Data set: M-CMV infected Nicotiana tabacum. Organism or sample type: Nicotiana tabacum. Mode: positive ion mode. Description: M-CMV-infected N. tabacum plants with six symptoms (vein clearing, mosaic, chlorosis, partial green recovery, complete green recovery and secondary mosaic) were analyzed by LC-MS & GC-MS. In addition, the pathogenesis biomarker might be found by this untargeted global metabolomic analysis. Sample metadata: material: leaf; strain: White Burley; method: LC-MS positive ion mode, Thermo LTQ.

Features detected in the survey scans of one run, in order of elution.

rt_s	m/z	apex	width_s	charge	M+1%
263	377.3	2.0e4	3	-	-
263	827.5	1.5e4	2	-	-
263	422.3	1.3e4	3	-	-
263	220.2	3.1e4	2	-	-
263	606.3	1.7e4	1	1	38
263	611.3	1.6e4	3	-	-
263	222.1	1.6e4	3	-	-
264	232.0	2.9e4	3	-	-
264	225.2	1.9e4	3	-	-
264	221.2	1.3e4	12	-	-
264	394.4	1.3e4	4	-	-
264	582.4	1.1e4	8	-	-
264	190.1	2.4e4	3	-	-
265	386.4	1.2e4	13	-	-
265	258.2	1.4e4	3	-	-
265	984.3	1.1e4	3	1	71
266	823.6	2.3e4	3	1	49
266	505.4	1.6e4	3	1	46
266	382.4	1.6e4	5	-	-
266	387.3	1.5e4	2	-	-
266	504.5	1.2e4	7	-	-
266	873.5	1.3e4	2	1	75
267	587.6	3.4e4	4	1	22
267	863.4	3.0e4	3	1	56
267	715.6	2.0e4	4	-	-
267	967.5	1.6e4	3	1	72
267	859.7	1.1e4	3	-	-
267	827.3	1.1e4	4	-	-
267	684.4	1.1e4	10	-	-
267	876.8	1.1e4	3	1	82
267	860.4	4.2e4	2	1	60
267	850.8	3.5e4	4	-	-
267	845.5	2.5e4	2	1	50
267	882.3	1.8e4	3	1	66
267	415.3	1.4e4	5	1	37
267	502.3	1.4e4	3	1	52
267	541.4	1.2e4	6	-	-
267	827.9	1.2e4	2	-	-
267	969.3	1.2e4	3	-	-
267	885.6	1.0e4	6	-	-
268	374.3	3.4e4	2	-	-
268	865.5	1.7e4	3	1	68
268	716.6	1.6e4	4	1	35
268	426.5	1.6e4	2	-	-
268	390.5	1.4e4	8	-	-
268	447.8	1.2e4	4	-	-
268	890.3	1.2e4	5	-	-
268	858.5	1.1e4	4	-	-
268	483.4	4.8e4	2	1	35
268	407.4	2.9e4	3	-	-
268	226.1	2.0e4	3	-	-
268	461.3	1.6e4	2	-	-
268	330.3	1.2e4	5	-	-
268	585.5	1.2e4	8	-	-
268	611.3	1.2e4	2	-	-
268	222.1	3.3e4	2	-	-
268	589.6	2.1e4	2	-	-
268	346.3	1.7e4	2	-	-
268	329.4	1.5e4	4	-	-
268	351.3	1.5e4	7	-	-
268	567.2	1.3e4	4	-	-
268	880.4	1.3e4	2	-	-
268	521.4	1.1e4	3	-	-
268	710.4	1.1e4	4	-	-
269	433.4	3.7e4	3	-	-
269	953.9	3.1e4	2	-	-
269	976.6	2.9e4	2	1	93
269	535.5	2.4e4	2	-	-
269	427.4	1.2e4	7	-	-
269	365.3	1.7e4	6	-	-
269	448.4	1.7e4	4	-	-
269	389.4	1.7e4	3	-	-
269	251.2	1.2e4	5	-	-
269	577.7	1.1e4	2	-	-
269	337.4	1.1e4	5	-	-
270	598.3	5.0e4	2	1	30
270	603.4	2.6e4	3	1	35
270	637.6	2.4e4	3	1	61
270	307.3	2.3e4	2	-	-
270	310.3	1.6e4	4	-	-
270	639.5	1.4e4	2	-	-
270	328.3	1.4e4	2	-	-
270	465.3	1.2e4	4	-	-
270	383.4	1.1e4	4	-	-
270	626.7	1.1e4	3	-	-
270	258.2	1.9e4	2	-	-
271	291.2	5.5e4	2	-	-
271	323.3	2.2e4	2	-	-
271	292.2	2.1e4	2	-	-
271	313.3	2.0e4	3	-	-
271	422.3	1.6e4	6	-	-
271	273.2	1.5e4	3	-	-
271	443.4	1.4e4	3	-	-
271	859.6	4.4e4	2	1	39
271	325.4	4.0e4	2	1	30
271	546.5	1.8e4	3	1	51
271	340.3	1.3e4	4	-	-
271	352.3	1.2e4	3	-	-
271	894.4	1.1e4	3	-	-
272	524.4	2.8e4	2	-	-
272	393.4	1.9e4	3	-	-
272	106.9	1.5e4	9	-	-
272	92.1	1.2e4	12	-	-
272	538.3	1.1e4	6	-	-
272	849.7	1.1e4	5	-	-
272	399.4	5.7e4	2	-	-
272	293.3	4.4e4	2	-	-
272	523.4	3.8e4	3	-	-
272	836.7	1.7e4	3	-	-
272	220.1	1.5e4	4	-	-
272	545.5	1.5e4	4	-	-
272	522.4	1.4e4	5	-	-
272	158.2	1.2e4	24	-	-
273	413.4	1.7e4	22	-	-
273	540.3	1.2e4	8	-	-
273	745.5	1.1e4	6	-	-
273	886.4	1.1e4	4	-	-
273	729.5	1.1e4	3	-	-
273	230.2	6.3e4	2	-	-
273	425.3	5.3e4	2	1	31
273	402.4	2.6e4	2	-	-
273	574.3	2.3e4	2	1	44
273	252.2	2.3e4	2	-	-
273	320.3	1.6e4	2	-	-
273	727.6	1.1e4	3	-	-
273	409.4	1.1e4	8	-	-
273	266.2	1.0e4	7	-	-
273	420.3	6.2e4	2	1	23
273	379.4	2.9e4	2	-	-
273	889.7	1.6e4	3	-	-
273	237.2	1.6e4	6	-	-
273	884.3	1.6e4	5	-	-
273	529.4	1.2e4	6	-	-
273	580.5	1.1e4	6	-	-
273	852.4	1.1e4	4	1	66
274	823.4	2.7e4	2	1	60
274	535.5	2.0e4	3	-	-
274	86.3	1.9e4	3	-	-
274	845.7	1.1e4	3	-	-
274	875.4	2.5e4	3	-	-
274	479.3	1.5e4	2	-	-
274	461.8	1.3e4	5	-	-
274	734.3	1.2e4	5	-	-
274	179.2	1.1e4	8	-	-
275	543.4	1.5e4	4	-	-
275	685.4	1.2e4	9	-	-
275	214.2	2.7e4	3	-	-
275	377.3	2.1e4	3	-	-
275	312.4	1.7e4	3	-	-
275	236.2	1.6e4	5	-	-
275	536.3	1.6e4	13	-	-
275	507.5	1.6e4	5	-	-
275	378.3	1.3e4	2	-	-
275	467.3	1.1e4	9	-	-
275	880.2	1.1e4	6	-	-
275	249.1	1.1e4	4	-	-
275	341.3	1.1e4	19	-	-
276	669.7	1.4e4	3	1	59
276	215.2	1.4e4	7	-	-
276	463.4	1.1e4	20	-	-
276	365.4	3.5e4	2	1	37
276	253.1	3.1e4	2	-	-
276	708.4	2.4e4	2	1	34
276	272.3	2.3e4	2	-	-
276	277.2	1.6e4	4	-	-
276	713.6	1.5e4	5	-	-
276	750.3	1.0e4	6	-	-
276	827.5	6.4e4	2	1	55
276	804.7	3.2e4	3	-	-
276	255.2	1.8e4	3	-	-
277	254.2	2.0e4	4	-	-
277	803.4	1.8e4	3	-	-
277	296.3	1.6e4	10	-	-
277	455.5	1.3e4	2	-	-
277	761.4	3.0e4	5	1	45
277	432.5	2.9e4	3	-	-
277	233.2	2.8e4	2	-	-
277	849.4	1.5e4	2	-	-
277	462.3	1.3e4	5	-	-
278	439.4	5.1e4	3	-	-
278	230.3	3.4e4	3	-	-
278	440.1	2.8e4	2	-	-
278	134.2	2.5e4	2	-	-
278	282.2	1.5e4	3	-	-
278	848.0	1.4e4	4	-	-
278	386.2	3.5e4	2	-	-
278	216.2	3.2e4	2	-	-
278	794.1	2.1e4	7	1	48
278	880.9	1.3e4	4	-	-
278	518.1	1.2e4	2	-	-
278	370.3	1.2e4	10	-	-
278	815.6	1.2e4	6	-	-
278	510.2	1.0e4	2	-	-
278	473.3	5.8e4	2	1	32
278	391.2	4.8e4	3	-	-
278	395.4	2.7e4	2	-	-
278	968.2	2.2e4	1	-	-
278	371.3	2.2e4	3	-	-
278	519.2	1.5e4	7	-	-
278	393.3	1.4e4	4	-	-
278	465.4	1.3e4	7	-	-
278	144.1	1.1e4	10	-	-
278	836.9	1.1e4	3	1	59
279	388.2	5.7e4	2	-	-
279	520.1	2.7e4	3	-	-
279	373.3	2.6e4	3	-	-
279	372.3	2.2e4	3	-	-
279	327.4	1.9e4	3	-	-
279	220.1	1.6e4	4	-	-
279	882.0	1.6e4	5	-	-
279	326.3	1.6e4	3	-	-
279	308.2	1.5e4	3	-	-
279	291.3	1.4e4	2	-	-
279	726.3	1.3e4	6	-	-
279	731.6	1.1e4	9	-	-
279	273.2	1.8e4	2	-	-
279	328.4	1.0e4	5	-	-
280	256.2	3.0e4	3	-	-
280	580.2	1.9e4	3	-	-
280	218.1	1.8e4	3	-	-
280	257.3	1.6e4	7	-	-
280	261.2	1.4e4	2	-	-
280	337.3	5.2e4	2	1	35
280	525.5	4.6e4	3	1	43
280	316.3	4.1e4	3	1	33
280	269.3	4.0e4	3	-	-
280	313.4	3.9e4	3	-	-
280	270.3	1.5e4	3	-	-
281	426.3	6.2e4	2	1	27
281	431.3	2.8e4	2	-	-
281	335.4	2.1e4	3	-	-
281	425.6	1.5e4	4	-	-
281	520.3	1.3e4	9	-	-
281	267.3	1.3e4	5	-	-
281	284.3	1.2e4	27	-	-
281	791.3	1.1e4	2	-	-
281	160.3	1.9e4	7	-	-
281	810.3	1.5e4	3	-	-
281	179.2	1.4e4	5	-	-
281	729.6	3.9e4	3	1	47
281	469.3	2.6e4	4	-	-
281	724.3	2.4e4	4	-	-
281	645.4	1.6e4	4	1	53
281	881.4	1.5e4	7	-	-
281	631.5	1.4e4	2	1	57
281	510.3	1.3e4	2	-	-
282	466.2	5.0e4	2	1	31
282	436.3	3.8e4	4	-	-
282	471.4	3.8e4	2	1	34
282	695.6	3.4e4	2	1	38
282	363.4	2.9e4	3	-	-
282	92.3	1.7e4	3	-	-
282	518.4	1.1e4	5	-	-
282	389.5	2.9e4	4	-	-
282	734.3	2.6e4	5	1	61
282	727.6	2.0e4	4	-	-
282	295.5	1.8e4	6	-	-
282	174.1	1.6e4	4	-	-
282	690.5	1.3e4	6	-	-
282	411.4	1.3e4	3	-	-
282	403.4	1.1e4	10	-	-
283	235.1	4.2e4	3	-	-
283	525.5	3.9e4	3	-	-
283	754.3	3.5e4	3	-	-
283	479.4	3.2e4	2	1	35
283	236.1	2.2e4	5	-	-
283	722.4	1.7e4	4	1	55
283	739.6	1.4e4	7	-	-
283	478.5	1.1e4	4	-	-
283	821.5	1.0e4	5	-	-
283	647.5	1.1e4	7	-	-
283	664.3	1.0e4	7	-	-
284	223.1	4.6e4	3	-	-
284	339.4	4.6e4	2	-	-
284	234.2	3.7e4	5	-	-
284	441.4	2.4e4	2	-	-
284	233.3	2.4e4	3	-	-
284	118.1	1.8e4	11	-	-
284	192.2	1.5e4	7	-	-
284	297.1	1.5e4	2	-	-
284	669.6	1.5e4	6	1	67
284	245.2	1.2e4	6	-	-
284	140.1	1.0e4	5	-	-
284	365.4	4.4e4	2	-	-
284	343.3	2.3e4	2	-	-
284	368.3	1.6e4	3	-	-
284	358.3	1.3e4	10	-	-
285	437.4	2.0e4	5	-	-
285	688.3	1.4e4	3	1	69
285	687.3	1.3e4	3	-	-
285	986.0	1.2e4	3	-	-
285	287.2	6.2e4	3	-	-
285	501.4	4.7e4	2	-	-
285	300.3	2.5e4	5	-	-
285	588.2	2.5e4	7	-	-
285	589.3	1.7e4	5	-	-
285	671.7	1.4e4	6	-	-
285	587.4	1.2e4	3	-	-
285	449.4	1.2e4	11	-	-
285	345.3	1.1e4	8	-	-
285	538.2	1.1e4	3	-	-
285	545.6	1.1e4	11	-	-
285	737.5	1.0e4	8	-	-
286	527.6	5.5e4	3	1	31
286	325.1	2.7e4	2	-	-
286	293.2	1.8e4	2	-	-
286	883.5	1.7e4	7	-	-
286	853.9	1.4e4	5	-	-
286	575.2	1.3e4	3	-	-
286	216.1	6.4e4	2	-	-
286	820.5	4.2e4	4	-	-
286	821.1	3.3e4	3	-	-
286	215.3	2.5e4	2	-	-
286	850.5	2.2e4	1	1	65
286	200.1	1.9e4	5	-	-
286	849.2	1.8e4	2	-	-
286	825.3	1.6e4	2	-	-
286	221.2	1.6e4	2	-	-
286	846.9	1.4e4	6	-	-
286	858.4	1.4e4	2	1	68
286	794.5	1.4e4	9	-	-
286	848.0	1.2e4	4	-	-
286	832.8	1.1e4	6	-	-
286	826.8	4.0e4	2	-	-
286	820.3	3.7e4	3	-	-
286	822.5	2.7e4	4	1	58
286	849.6	2.5e4	2	-	-
286	442.2	2.3e4	1	-	-
286	803.2	2.2e4	3	-	-
286	296.4	1.7e4	3	-	-
286	869.2	1.5e4	3	-	-
286	889.7	1.4e4	4	-	-
286	666.6	1.4e4	2	-	-
286	816.0	1.4e4	3	-	-
286	376.2	1.1e4	5	-	-
286	842.7	1.0e4	2	1	86
287	479.4	3.5e4	2	1	33
287	340.4	2.2e4	2	-	-
287	474.2	1.9e4	3	-	-
287	473.4	1.7e4	6	-	-
287	263.3	1.3e4	3	-	-
287	570.4	1.2e4	6	-	-
287	566.5	1.1e4	5	-	-
287	882.4	1.1e4	8	-	-
287	870.6	1.0e4	3	-	-
287	362.5	5.9e4	2	-	-
287	840.7	2.2e4	3	-	-
287	891.9	1.6e4	2	-	-
288	422.3	3.9e4	2	1	31
288	427.4	3.3e4	2	1	42
288	105.2	3.2e4	3	-	-
288	406.5	2.6e4	2	-	-
288	729.6	1.2e4	3	-	-
289	851.2	6.0e4	2	1	49
289	873.8	3.4e4	3	-	-
289	272.3	2.1e4	3	-	-
289	494.5	1.6e4	4	-	-
289	359.3	1.5e4	13	-	-
289	595.5	1.5e4	3	-	-
289	890.9	1.1e4	6	-	-
289	930.6	1.1e4	3	-	-
289	875.5	1.0e4	3	-	-
289	926.5	2.0e4	5	-	-
289	469.3	1.5e4	3	-	-
289	381.4	1.3e4	14	-	-
289	884.6	1.1e4	7	-	-
289	986.5	2.6e4	3	-	-
289	385.3	1.9e4	3	-	-
289	713.5	1.8e4	2	-	-
289	717.5	1.5e4	3	1	52
289	721.2	1.4e4	2	-	-
289	629.1	1.4e4	3	-	-
289	733.5	1.1e4	5	-	-
289	415.3	1.1e4	3	-	-
289	725.5	1.0e4	1	-	-
290	310.4	5.5e4	2	-	-
290	373.4	3.2e4	3	-	-
290	695.5	2.8e4	2	-	-
290	723.5	2.2e4	2	-	-
290	657.4	1.9e4	2	-	-
290	711.5	1.7e4	3	-	-
290	454.3	1.6e4	2	-	-
290	715.5	1.6e4	2	-	-
290	712.6	1.4e4	1	-	-
290	905.8	1.2e4	5	-	-
290	939.0	1.2e4	6	-	-
290	754.7	1.1e4	3	-	-
290	837.6	1.1e4	10	-	-
290	315.3	2.3e4	2	-	-
290	504.5	1.6e4	3	-	-
290	880.0	1.4e4	13	-	-
290	998.5	1.2e4	4	-	-
290	790.7	1.0e4	3	-	-
291	240.2	4.5e4	2	-	-
291	105.9	4.5e4	28	-	-
291	505.6	2.3e4	4	1	54
291	500.0	1.4e4	3	-	-
291	429.3	3.3e4	2	-	-
291	509.4	2.1e4	2	-	-
291	456.2	1.8e4	4	-	-
